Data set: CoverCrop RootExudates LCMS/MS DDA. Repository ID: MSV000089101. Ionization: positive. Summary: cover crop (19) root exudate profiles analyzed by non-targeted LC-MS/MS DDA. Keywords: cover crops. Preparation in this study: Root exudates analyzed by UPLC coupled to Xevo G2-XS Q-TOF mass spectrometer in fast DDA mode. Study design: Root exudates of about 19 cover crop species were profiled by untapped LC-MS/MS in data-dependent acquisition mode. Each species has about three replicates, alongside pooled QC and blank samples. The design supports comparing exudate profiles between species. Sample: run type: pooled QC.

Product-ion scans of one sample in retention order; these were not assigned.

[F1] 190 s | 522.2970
127.074	303
162.068	259
221.074	223
233.153	232
239.043	232
245.089	508
259.079	294
281.155	303
306.083	241
328.104	419
349.145	633
362.120	580
362.186	607
373.175	223
411.188	517
429.163	999
469.164	268
477.198	696
487.177	259
493.169	259
514.121	348
522.296	400

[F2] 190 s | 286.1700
51.022	98
91.056	145
108.043	189
114.111	103
124.103	112
125.061	313
126.053	124
130.087	139
133.063	130
139.049	100
149.027	106
154.046	257
168.070	100
168.105	163
177.063	154
182.086	183
186.115	168
200.989	100
204.989	103
238.964	151
268.194	999
269.198	160

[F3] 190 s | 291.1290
114.104	234
126.072	124
127.070	168
129.027	202
147.044	999
148.039	136
148.053	225
157.112	201
161.025	579
161.031	260
163.128	248
172.082	130
174.057	227
189.982	213
192.069	281
201.063	145
205.068	133
209.078	118
210.069	168
210.085	133
217.136	136
227.120	177

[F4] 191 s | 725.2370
116.067	12
118.083	12
145.027	12
147.041	11
175.060	14
215.124	11
417.087	13
433.253	14
447.158	13
475.095	12
496.248	14
544.025	12
552.246	30
559.133	15
583.758	11
605.077	11
613.268	18
619.220	16
634.252	12
669.573	12
692.328	16
725.247	999

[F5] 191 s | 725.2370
113.070	32
285.103	36
286.069	58
347.016	44
356.169	34
441.174	34
449.188	39
478.132	42
495.078	39
508.122	88
564.214	45
568.306	37
588.216	34
597.642	34
602.918	39
639.900	39
642.100	34
645.090	37
689.283	54
700.542	34
707.245	42
725.238	999

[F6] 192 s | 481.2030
83.065	712
111.014	575
112.111	454
120.085	500
147.124	378
169.019	394
172.005	636
176.067	454
240.051	378
249.163	636
289.018	394
295.000	560
295.144	621
299.143	378
339.167	439
347.166	378
351.105	666
364.142	378
410.182	469
420.145	424
420.231	999
463.038	621

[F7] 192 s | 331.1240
84.082	158
121.031	267
127.072	256
135.095	999
149.097	207
153.058	180
163.083	246
172.102	225
180.991	164
192.141	164
197.067	235
214.066	409
224.121	246
229.114	218
232.096	196
248.179	175
260.117	366
265.086	235
286.051	322
287.093	306
291.037	169
313.135	349

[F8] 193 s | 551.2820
130.082	263
143.095	403
158.080	245
175.103	999
175.112	769
178.126	207
182.078	405
254.123	238
302.107	194
306.152	188
310.176	176
354.167	245
356.185	213
382.129	194
421.204	245
422.186	276
475.228	207
478.219	194
509.289	263
517.256	263
534.280	853
547.290	182

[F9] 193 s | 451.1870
125.079	405
127.065	462
210.067	349
260.102	360
260.113	360
268.153	779
276.101	586
293.149	698
305.155	372
319.046	450
333.192	439
335.124	360
346.074	383
376.235	766
380.083	349
392.150	405
407.245	709
407.259	999
407.273	788
417.207	462
434.099	675
435.222	405

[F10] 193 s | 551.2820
130.090	119
138.094	149
143.082	160
158.073	98
158.083	318
175.103	740
175.110	999
215.142	130
265.082	353
279.098	130
289.129	414
307.128	380
321.147	173
338.170	268
356.182	252
361.164	138
402.201	101
509.310	241
517.241	101
534.261	186
534.287	122
535.288	395

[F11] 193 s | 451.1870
85.062	256
118.082	205
135.080	316
136.062	419
147.048	410
150.083	222
159.080	282
173.035	290
178.123	214
181.052	214
215.063	282
221.050	538
233.174	307
244.164	273
249.087	419
259.117	256
321.049	239
334.008	239
336.117	316
406.256	811
407.268	999
433.193	504

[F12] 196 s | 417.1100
121.063	129
129.056	116
141.064	116
149.024	274
149.034	179
151.050	224
159.012	137
160.128	241
175.073	170
187.098	149
243.045	295
261.073	120
287.030	120
334.143	129
355.108	120
356.158	141
359.014	357
359.132	999
359.148	401
360.143	310
398.261	154
400.185	195

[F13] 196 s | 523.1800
118.094	251
143.122	238
154.060	185
179.120	245
227.013	364
234.135	218
296.162	172
317.054	549
347.674	185
348.157	245
350.071	192
366.976	245
376.163	185
392.963	179
394.149	189
394.236	192
401.025	549
485.177	384
494.125	311
505.186	324
507.190	271
523.182	999

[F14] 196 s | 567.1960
127.101	617
155.071	485
158.090	940
166.085	426
213.043	397
241.105	485
268.131	514
271.117	441
273.117	411
318.119	485
318.993	514
321.936	441
387.165	441
429.123	455
439.185	426
440.156	999
467.214	485
472.191	573
485.175	485
504.238	441
506.149	529
547.293	558

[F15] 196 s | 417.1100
149.026	107
173.003	71
175.038	143
189.989	76
219.068	69
226.017	71
243.083	117
250.071	69
253.049	101
263.182	112
271.096	89
290.112	110
313.122	103
358.018	72
358.036	69
358.995	80
359.020	177
359.129	999
360.131	78
389.182	69
400.155	105
417.109	74

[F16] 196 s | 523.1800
116.069	528
135.051	565
152.115	622
155.070	980
217.113	528
219.071	697
239.093	999
242.079	528
272.103	509
275.073	509
288.192	848
295.080	697
330.999	622
360.110	565
376.121	565
386.181	603
395.166	584
461.294	999
504.342	546
505.176	754
505.195	632
513.732	660

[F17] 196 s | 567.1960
263.138	262
297.137	272
308.135	437
341.126	505
359.046	281
393.206	592
403.401	272
419.072	301
419.203	291
434.169	262
469.208	349
478.227	320
486.726	320
487.020	262
489.697	485
506.159	466
522.238	262
522.260	999
528.049	369
549.124	301
556.583	340
567.188	496

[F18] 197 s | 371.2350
83.087	70
100.078	98
107.059	55
111.042	82
111.051	119
117.145	71
128.066	79
128.076	102
140.070	92
149.022	65
167.036	55
182.158	216
189.146	96
195.973	61
204.980	52
209.164	126
210.149	999
211.153	150
227.177	184
228.160	58
322.142	61
325.104	55

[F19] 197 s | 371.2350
100.120	91
107.057	79
111.047	66
128.072	268
140.072	66
171.051	94
181.093	75
182.156	474
189.141	168
192.142	68
204.982	69
209.162	111
209.172	114
210.149	999
211.151	148
227.178	107
228.167	75
244.203	285
244.920	74
279.142	73
290.165	74
337.209	70

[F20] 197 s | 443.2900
100.113	341
107.068	237
114.093	254
172.078	187
182.120	666
209.163	354
210.159	179
217.158	179
227.171	275
229.078	179
254.136	171
296.114	320
297.096	407
308.204	254
316.135	187
327.191	329
331.183	270
343.307	999
407.313	275
408.174	362
425.316	349
425.330	300

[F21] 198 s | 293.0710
85.090	39
91.053	54
127.074	40
139.015	58
147.043	145
164.139	48
164.988	72
164.998	56
167.006	127
174.055	60
178.078	56
183.001	50
183.010	60
184.050	38
210.999	999
211.074	43
211.117	46
212.014	49
212.076	37
233.046	53
252.024	62
257.058	36

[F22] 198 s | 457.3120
101.082	652
118.088	560
149.022	506
152.053	652
159.084	652
184.071	493
195.080	999
199.062	573
214.155	533
227.184	493
231.175	692
240.110	573
304.086	520
322.255	533
326.233	626
357.023	613
368.235	680
370.990	666
399.085	520
439.327	772
440.307	560
440.335	746

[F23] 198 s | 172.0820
89.939	336
90.975	402
90.982	458
91.053	503
112.960	233
115.056	233
117.047	280
123.012	233
128.052	411
128.066	308
129.070	691
130.072	299
132.003	317
132.081	289
136.067	532
143.077	406
144.068	355
145.065	243
156.083	999
157.088	309
157.093	822
170.097	784

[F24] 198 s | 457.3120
100.077	305
111.017	352
129.111	444
142.122	287
206.089	296
213.163	296
214.145	999
224.129	426
227.182	583
231.171	426
291.080	740
318.126	546
323.136	963
326.275	379
378.105	352
380.162	953
393.768	342
418.012	305
439.324	416
439.343	509
440.106	305
440.192	398

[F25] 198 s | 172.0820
69.072	417
71.929	209
86.099	267
89.938	351
90.045	200
90.909	317
90.940	326
91.060	242
112.087	501
116.064	944
117.066	317
117.074	543
127.032	351
128.058	576
142.074	209
145.079	276
153.080	292
154.072	701
156.079	639
156.089	748
157.086	999
157.096	295

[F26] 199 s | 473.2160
103.081	252
114.102	460
151.041	304
175.039	660
177.049	295
177.058	999
246.113	304
289.139	350
295.096	408
306.167	660
308.103	336
325.109	485
337.983	362
343.125	459
351.130	382
372.088	278
374.893	324
392.195	311
408.189	391
408.210	453
409.197	387
425.239	395

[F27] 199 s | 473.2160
114.094	339
114.104	390
121.074	438
133.086	292
145.025	286
175.036	222
177.052	239
177.066	441
245.139	234
268.045	280
278.986	245
295.102	942
306.165	999
306.186	348
323.198	269
324.180	257
325.135	228
328.096	456
374.883	239
408.193	251
429.174	339
456.240	280

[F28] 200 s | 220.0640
71.997	13
78.034	75
96.957	14
110.061	22
118.075	13
121.039	999
121.073	50
123.063	24
132.013	41
133.098	17
136.041	14
139.052	589
140.094	15
141.019	15
143.072	13
146.056	13
146.105	51
159.035	25
175.118	14
185.112	50
203.120	93
203.133	24

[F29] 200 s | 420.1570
91.054	882
115.043	511
129.069	390
133.055	378
136.044	439
157.057	402
161.095	378
165.111	402
202.093	402
206.049	426
232.107	633
238.958	402
263.177	390
298.020	487
320.162	999
323.113	560
338.106	402
338.988	500
356.093	621
365.208	524
374.207	597
420.152	816

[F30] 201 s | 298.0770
77.038	54
91.059	51
93.066	42
93.077	59
103.055	154
119.051	39
121.064	585
133.059	35
149.031	39
149.054	45
170.054	32
178.051	999
179.053	57
180.102	48
181.084	31
195.069	36
198.985	39
200.074	70
200.081	43
238.111	40
251.096	42
266.083	46
